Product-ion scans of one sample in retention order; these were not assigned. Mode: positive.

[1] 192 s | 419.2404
419.2397 8.0
391.2456 27.8
348.1674 6.4
275.1492 5.6
256.1757 18.3
240.1551 12.8
239.1504 100.0
239.1151 6.9
197.1244 6.9
185.1010 24.0

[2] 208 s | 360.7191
329.2185 33.7
311.2082 23.7
279.1339 25.3
256.1654 27.0
254.1521 13.6
230.1500 48.5
136.0751 23.5
129.1016 100.0
84.0824 12.7
70.0665 18.3

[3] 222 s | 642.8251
629.3231 5.0
528.2718 6.3
303.1379 14.2
302.1353 100.0
205.0825 8.8
155.0829 18.3
148.0573 6.9
70.0661 8.3

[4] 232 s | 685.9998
582.6246 11.1
582.2870 10.1
576.2762 10.5
284.1465 11.7
283.1442 68.1
199.1069 12.8
136.0752 100.0
129.1021 16.9
120.0798 54.9
110.0714 21.4

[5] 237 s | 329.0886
329.0886 100.0
258.0674 8.1
257.0657 86.0
209.0356 4.2
191.0289 4.4
185.0428 4.7
149.0623 3.8

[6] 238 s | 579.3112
407.1989 25.2
390.1704 26.9
293.1188 16.5
292.1332 43.7
226.1216 35.5
182.0832 17.8
181.1001 30.9
136.0764 100.0
129.1044 40.1
115.0889 17.2

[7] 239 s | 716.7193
714.4254 22.1
405.7377 18.8
284.1469 19.3
249.1048 24.9
239.1547 19.8
221.1072 19.2
169.1373 19.7
136.0788 100.0
132.1042 18.8
129.1053 62.0

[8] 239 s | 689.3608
567.3051 23.1
389.1913 22.0
310.1471 20.1
293.1211 27.8
292.1358 67.8
247.1130 14.4
226.1231 26.2
182.0853 13.9
181.1012 26.2
136.0786 100.0

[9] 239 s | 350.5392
225.1039 39.1
197.1086 25.9
181.1154 13.7
167.0990 13.3
152.0844 16.5
129.1050 44.0
120.0837 100.0
110.0739 63.9
103.0568 14.6
84.0838 19.9

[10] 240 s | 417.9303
329.2269 36.8
311.2141 15.3
275.1560 17.9
256.1730 23.9
239.1552 32.4
235.1496 16.4
233.1331 21.4
230.1547 46.2
136.0786 100.0
129.1050 76.2

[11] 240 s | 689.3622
567.3056 19.5
389.1913 21.4
310.1473 16.5
293.1210 31.0
292.1358 68.0
226.1237 25.8
182.0846 16.6
181.1017 24.4
136.0786 100.0
129.1046 17.5

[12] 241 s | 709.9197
709.9205 74.7
676.4048 39.7
576.3052 40.1
405.7385 61.9
377.1657 54.4
284.1463 40.5
249.1039 100.0
226.1588 39.3
221.1081 56.3
129.1050 99.6

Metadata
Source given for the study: food metagenome
MS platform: maXis
Run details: extract: ethanol-water; material: food; method: C18 reverse phase, positive ESI, maXis Impact HD
Data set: GFOP - Food - Plate1-26;28
